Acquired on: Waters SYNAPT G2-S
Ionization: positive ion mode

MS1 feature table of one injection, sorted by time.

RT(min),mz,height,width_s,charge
2.24,131.997,1.2e2,8,-
2.25,124.951,2.1e2,16,-
2.25,133.921,1.4e2,9,-
2.25,200.137,7.5e1,10,-
2.27,183.105,1.3e2,11,-
2.27,118.915,1.1e2,6,-
2.28,280.083,5.8e2,36,-
2.28,218.917,3.1e2,48,-
2.28,301.058,1.9e2,18,-
2.28,142.951,1.5e2,8,-
2.32,173.069,2.5e2,8,-
2.32,219.046,1.6e2,14,-
2.32,179.982,1.5e2,7,-
2.32,260.925,9.7e1,7,-
2.33,176.976,2.0e2,14,-
2.33,143.952,1.2e2,7,-
2.33,184.915,1.1e2,16,-
2.33,89.066,8.3e1,7,-
2.33,226.865,6.9e1,8,-
2.35,194.108,4.4e2,6,-
2.35,155.966,2.4e2,5,-
2.35,193.896,2.0e2,14,-
2.35,152.896,1.9e2,10,-
2.35,201.855,1.2e2,14,-
2.35,273.843,1.0e2,17,-
2.35,179.099,8.1e1,9,-
2.36,145.028,1.7e2,8,-
2.38,262.846,2.0e2,11,-
2.39,209.970,2.6e2,11,-
2.39,225.899,9.1e1,8,-
2.41,141.976,3.7e2,14,-
2.42,208.932,2.2e2,7,-
2.42,191.925,2.1e2,9,-
2.42,285.862,1.0e2,8,-
2.42,154.959,9.8e1,7,-
2.44,429.218,1.8e2,12,-
2.44,413.245,1.8e2,13,-
2.44,133.920,1.4e2,9,-
2.45,197.117,1.2e2,9,-
2.45,194.898,7.1e1,7,-
2.46,130.002,1.6e2,14,-
2.46,202.885,1.5e2,23,-
2.46,98.951,1.5e2,4,-
2.46,272.864,1.2e2,19,-
2.46,122.055,1.0e2,13,-
2.46,112.045,8.6e1,13,-
2.46,192.927,8.4e1,17,-
2.46,165.974,8.4e1,10,-
2.48,98.965,3.1e2,18,-
2.48,201.879,3.0e2,10,-
2.48,175.911,2.4e2,44,-
2.48,138.964,2.1e2,10,-
2.48,177.951,1.7e2,7,-
2.48,191.135,1.2e2,18,-
2.49,179.982,2.0e2,8,-
2.49,140.953,1.9e2,16,-
2.49,295.823,1.5e2,12,-
2.49,173.920,1.2e2,18,-
2.53,230.879,6.3e2,70,-
2.53,100.952,3.8e2,27,-
2.53,114.960,3.7e2,11,-
2.53,143.954,2.1e2,14,-
2.53,94.961,1.9e2,8,-
2.53,193.907,1.6e2,11,-
2.53,186.948,1.4e2,7,-
2.53,194.919,9.7e1,13,-
2.53,138.982,8.0e1,14,-
2.54,241.876,2.3e2,11,-
2.54,223.899,2.0e2,8,-
2.54,219.046,1.7e2,4,-
2.54,97.956,1.5e2,9,-
2.54,274.866,1.3e2,22,-
2.55,149.016,3.1e2,8,-
2.55,219.886,1.5e2,5,-
2.55,173.860,1.4e2,6,-
2.55,395.659,1.0e2,9,-
2.55,154.982,8.1e1,9,-
2.57,138.944,2.3e2,5,-
2.57,159.961,1.2e2,13,-
2.58,268.898,3.2e2,6,-
2.58,113.935,1.8e2,16,-
2.58,80.942,1.5e2,14,-
2.58,275.875,1.4e2,18,-
2.58,184.916,1.4e2,9,-
2.59,177.119,1.8e2,11,-
2.59,229.127,1.6e2,5,-
2.59,247.882,1.4e2,4,-
2.61,156.954,6.2e2,13,-
2.61,141.974,1.9e2,8,-
2.61,142.955,1.8e2,14,-
2.61,101.960,1.2e2,12,-
2.61,185.882,7.3e1,11,-
2.62,213.878,3.4e2,6,-
2.62,258.873,3.3e2,14,-
2.62,120.006,3.1e2,5,-
2.62,171.144,1.4e2,6,-
2.62,103.951,1.2e2,4,-
2.62,168.915,9.5e1,8,-
2.64,182.953,3.0e2,5,-
2.64,258.870,2.6e2,19,-
2.64,301.063,1.7e2,6,-
2.64,162.929,8.2e1,13,-
2.65,124.950,2.4e2,9,-
2.65,78.982,1.9e2,8,-
2.65,145.948,1.6e2,7,-
2.65,177.948,1.5e2,11,-
2.65,197.119,1.2e2,15,-
2.65,234.852,1.2e2,9,-
2.65,156.883,1.2e2,17,-
2.67,111.963,3.4e2,9,-
2.67,138.966,2.7e2,9,-
2.67,165.903,1.9e2,19,-
2.67,133.920,1.4e2,20,-
2.67,290.845,1.2e2,7,-
2.67,138.954,1.1e2,7,-
2.67,134.935,2.5e2,15,-
2.67,130.003,2.0e2,8,-
2.67,199.171,1.9e2,7,-
2.67,136.914,1.7e2,16,-
2.67,122.054,1.6e2,14,-
2.67,187.117,7.8e1,7,-
2.69,210.922,1.6e2,18,-
2.69,303.870,1.4e2,11,-
2.69,179.054,1.2e2,10,-
2.69,170.087,9.5e1,12,-
2.69,267.888,8.5e1,5,-
2.70,100.927,3.0e2,18,-
2.70,166.950,2.4e2,8,-
2.70,150.906,2.0e2,18,-
2.74,141.928,2.6e2,9,-
2.74,216.917,8.9e1,12,-
2.75,145.028,1.3e2,8,-
2.75,260.926,1.1e2,7,-
2.75,214.911,1.1e2,9,-
2.76,71.926,1.4e2,10,-
2.78,301.059,1.8e2,21,-
2.78,165.976,1.2e2,5,-
2.78,105.029,8.8e1,8,-
2.79,116.971,3.2e2,10,-
2.79,185.914,1.6e2,23,-
2.79,140.062,1.3e2,22,-
2.79,279.850,1.2e2,14,-
2.79,429.223,6.8e1,5,-
2.81,167.909,3.8e2,7,-
2.81,140.954,2.7e2,8,-
2.81,149.899,1.4e2,5,-
2.81,200.136,1.3e2,13,-
2.81,168.947,1.3e2,9,-
2.81,110.955,9.4e1,13,-
2.81,142.899,7.9e1,5,-
2.82,139.956,2.9e2,19,-
2.82,96.967,1.1e2,16,-
2.84,245.883,9.7e1,8,-
2.85,158.953,4.2e2,21,-
2.85,193.897,2.0e2,32,-
2.85,193.906,1.6e2,8,-
2.85,242.880,7.1e1,8,-
2.87,114.979,1.9e2,5,-
2.87,229.849,1.5e2,21,-
2.87,101.958,9.5e1,11,-
2.88,218.917,3.5e2,15,-
2.88,280.857,3.1e2,4,-
2.88,191.926,2.4e2,7,-
2.88,247.881,1.6e2,9,-
2.88,189.925,1.4e2,7,-
2.90,183.105,2.0e2,11,-
2.90,98.966,1.9e2,15,-
2.90,152.049,1.5e2,7,-
2.90,163.031,8.8e1,10,-
2.90,128.966,7.5e1,11,-
2.91,151.915,2.7e2,6,-
2.91,223.896,2.3e2,10,-
2.91,192.931,1.8e2,14,-
2.91,429.215,1.2e2,8,-
2.91,323.816,8.5e1,12,-
2.91,194.108,3.3e2,5,-
2.91,217.848,3.1e2,12,-
2.91,184.876,3.1e2,19,-
2.91,145.029,1.8e2,9,-
2.91,121.967,1.4e2,15,-
2.91,105.028,9.3e1,18,-
2.91,115.974,8.4e1,8,-
2.95,413.246,1.8e2,53,-
2.95,80.942,1.7e2,12,-
2.95,197.891,1.7e2,7,-
2.95,88.978,8.0e1,9,-
2.96,134.936,2.3e2,18,-
2.96,279.849,2.1e2,23,-
2.96,122.054,1.2e2,7,-
2.96,165.974,9.6e1,8,-
2.98,161.004,2.6e2,7,-
2.98,177.118,1.3e2,9,-
2.98,159.961,8.0e1,12,-
3.01,191.931,5.1e2,11,-
3.01,214.901,2.1e2,5,-
3.01,262.846,1.6e2,16,-
3.01,270.875,1.3e2,8,-
3.01,125.980,1.2e2,9,-
3.01,140.062,9.1e1,4,-
3.02,138.957,2.7e2,9,-
3.02,183.102,2.0e2,8,-
3.02,210.924,1.7e2,13,-
3.02,103.951,1.4e2,17,-
3.02,186.891,1.3e2,6,-
3.02,181.916,7.5e1,6,-
3.02,259.877,7.2e1,7,-
3.04,111.963,3.4e2,6,-
3.04,181.978,2.9e2,7,-
3.04,71.926,2.1e2,12,-
3.04,245.880,1.5e2,4,-
3.04,212.973,9.2e1,8,-
3.04,363.772,7.2e1,8,-
3.05,236.927,2.5e2,35,-
3.05,118.080,1.8e2,13,-
3.05,260.922,1.3e2,16,-
3.05,256.842,1.1e2,7,-
3.05,269.900,1.1e2,5,-
3.07,173.861,1.8e2,10,-
3.07,199.938,1.3e2,5,-
3.08,173.070,3.7e2,13,-
3.08,114.962,2.9e2,15,-
3.08,223.895,2.5e2,8,-
3.08,168.946,2.0e2,9,-
3.09,150.906,1.3e2,30,-
3.09,197.891,1.2e2,7,-
3.09,177.949,1.2e2,12,-
3.09,392.798,9.5e1,8,-
3.11,156.036,2.7e2,10,-
3.11,177.938,1.3e2,8,-
3.11,140.061,1.2e2,9,-
3.12,131.923,2.4e2,20,-
3.12,213.877,2.2e2,7,-
3.12,191.134,2.0e2,10,-
3.12,158.967,1.4e2,15,-
3.12,250.887,1.2e2,9,-
3.16,98.966,2.6e2,24,-
3.16,175.913,2.2e2,14,-
3.16,201.878,2.0e2,25,-
3.16,242.874,1.4e2,8,-
3.16,133.919,1.2e2,7,-
3.17,165.904,2.9e2,9,-
3.17,207.973,1.4e2,9,-
3.17,328.860,9.3e1,15,-
3.17,225.900,5.3e1,10,-
3.19,191.928,3.7e2,7,-
3.19,131.925,2.3e2,4,-
3.19,176.977,1.9e2,12,-
3.19,114.980,1.0e2,5,-
3.20,181.975,2.2e2,5,-
3.20,301.062,1.8e2,17,-
3.20,302.806,1.5e2,4,-
3.20,80.941,9.0e1,4,-
3.22,100.952,6.5e2,4,-
3.22,136.054,2.1e2,21,-
3.22,93.970,1.7e2,13,-
3.22,347.801,1.3e2,24,-
3.22,218.857,1.3e2,9,-
3.22,187.118,1.2e2,7,-
3.23,194.108,4.3e2,4,-
3.23,167.910,3.0e2,17,-
3.23,100.927,2.2e2,20,-
3.23,247.879,1.7e2,7,-
3.23,197.898,1.5e2,8,-
3.23,429.214,1.4e2,9,-
3.23,194.924,8.6e1,10,-
3.24,95.969,4.2e2,11,-
3.24,268.898,3.0e2,6,-
3.24,209.970,2.3e2,4,-
3.24,196.905,1.0e2,19,-
3.26,158.955,4.3e2,14,-
3.26,99.964,2.9e2,14,-
3.26,92.962,1.8e2,4,-
3.26,110.955,1.6e2,6,-
3.26,192.933,1.0e2,12,-
3.26,266.872,8.8e1,9,-
3.26,413.241,7.4e1,11,-
3.26,112.975,7.1e1,10,-
3.27,241.871,4.5e2,8,-
3.27,166.950,3.2e2,7,-
3.27,98.980,2.1e2,31,-
3.27,171.141,2.0e2,8,-
3.27,151.914,2.0e2,17,-
3.27,170.088,1.3e2,10,-
3.29,173.069,2.4e2,17,-
3.29,269.902,1.8e2,4,-
3.29,302.840,6.9e1,7,-
3.30,158.953,4.5e2,19,-
3.30,185.886,1.6e2,11,-
3.30,244.855,1.6e2,7,-
3.30,187.915,1.5e2,12,-
3.30,243.872,1.4e2,12,-
3.30,141.929,1.2e2,7,-
3.30,263.853,1.0e2,12,-
3.30,207.976,9.9e1,7,-
3.32,280.085,4.9e2,7,-
3.32,116.971,2.4e2,12,-
3.32,156.882,9.5e1,8,-
3.33,165.904,1.9e2,14,-
3.33,168.946,1.2e2,17,-
3.33,193.906,1.1e2,5,-
3.36,94.961,2.5e2,11,-
3.36,136.056,2.4e2,10,-
3.36,142.954,2.0e2,16,-
3.36,97.957,1.4e2,5,-
3.36,145.028,1.1e2,9,-
3.36,226.867,5.7e1,8,-
3.38,150.908,1.6e2,11,-
3.38,223.898,1.6e2,11,-
3.39,161.089,1.7e2,16,-
3.39,130.001,1.6e2,21,-
3.39,210.892,9.2e1,8,-
3.39,348.053,7.2e1,5,-
3.41,140.062,9.4e1,4,-
3.42,141.977,2.8e2,10,-
3.42,121.966,2.2e2,7,-
3.42,197.120,1.8e2,13,-
3.42,78.981,1.7e2,11,-
3.42,199.171,1.6e2,17,-
3.42,133.921,1.2e2,13,-
3.42,114.954,1.2e2,5,-
3.43,210.923,2.2e2,6,-
3.43,169.897,2.1e2,7,-
3.43,161.005,2.0e2,7,-
3.43,177.118,1.6e2,7,-
3.43,217.847,1.4e2,6,-
3.43,219.889,1.3e2,13,-
3.43,189.915,1.0e2,6,-
3.43,185.914,8.8e1,5,-
3.43,428.016,8.2e1,13,-
3.45,191.928,4.0e2,5,-
3.45,114.960,3.8e2,10,-
3.45,99.964,3.6e2,6,-
3.45,241.873,3.5e2,10,-
3.45,101.959,1.6e2,12,-
3.45,158.965,8.9e1,13,-
3.45,170.088,8.3e1,6,-
3.45,141.928,8.0e1,6,-
3.45,307.842,7.9e1,11,-
3.46,117.929,4.7e2,5,-
3.46,213.878,2.8e2,12,-
3.46,140.954,2.5e2,9,-
3.46,143.952,2.2e2,13,-
3.46,217.094,1.8e2,5,-
3.46,70.938,8.6e1,11,-
3.47,111.962,3.2e2,4,-
3.47,175.911,2.0e2,13,-
3.47,177.948,1.8e2,11,-
3.47,193.896,1.7e2,8,-
3.47,262.848,1.3e2,6,-
3.47,197.891,1.1e2,6,-
3.48,102.008,5.1e2,3,-
3.48,137.957,3.1e2,12,-
3.48,301.060,2.5e2,7,-
3.48,114.979,2.4e2,7,-
3.48,191.132,1.7e2,8,-
3.50,98.969,1.7e2,10,-
3.50,80.941,9.1e1,13,-
3.51,214.904,2.4e2,18,-
3.51,113.935,1.6e2,10,-
3.51,145.946,1.4e2,8,-
3.51,93.972,1.3e2,8,-
3.51,112.963,7.1e1,10,-
3.53,178.901,2.2e2,6,-
3.56,122.059,2.0e2,9,-
3.56,218.862,9.1e1,10,-
3.58,89.939,4.3e2,11,-
3.58,217.856,1.9e2,5,-
3.59,213.887,2.5e2,14,-
3.59,138.964,2.5e2,7,-
3.59,133.927,2.2e2,5,-
3.59,114.984,1.6e2,4,-
3.59,195.930,1.1e2,8,-
3.59,193.906,1.1e2,7,-
3.59,194.952,1.1e2,5,-
3.61,100.956,5.1e2,4,-
3.61,171.149,2.7e2,5,-
3.61,114.966,1.7e2,10,-
3.61,151.922,1.4e2,13,-
3.61,184.924,1.1e2,6,-
3.62,190.931,4.4e2,8,-
3.62,230.891,3.2e2,4,-
3.62,109.969,1.5e2,8,-
3.62,101.964,1.2e2,5,-
3.62,138.989,1.2e2,6,-
3.62,105.955,9.1e1,5,-
3.64,280.094,6.3e2,16,-
3.64,246.860,3.7e2,16,-
3.64,307.859,1.8e2,8,-
3.64,155.975,1.5e2,5,-
3.64,169.906,1.2e2,8,-
3.64,95.973,3.2e2,6,-
3.64,210.931,1.6e2,7,-
3.64,260.882,1.6e2,5,-
3.66,143.958,1.5e2,9,-
3.66,176.983,1.4e2,8,-
3.66,140.067,1.1e2,5,-
3.67,158.960,4.7e2,9,-
3.67,104.008,2.8e2,8,-
3.67,413.263,2.3e2,5,-
3.67,201.885,1.9e2,9,-
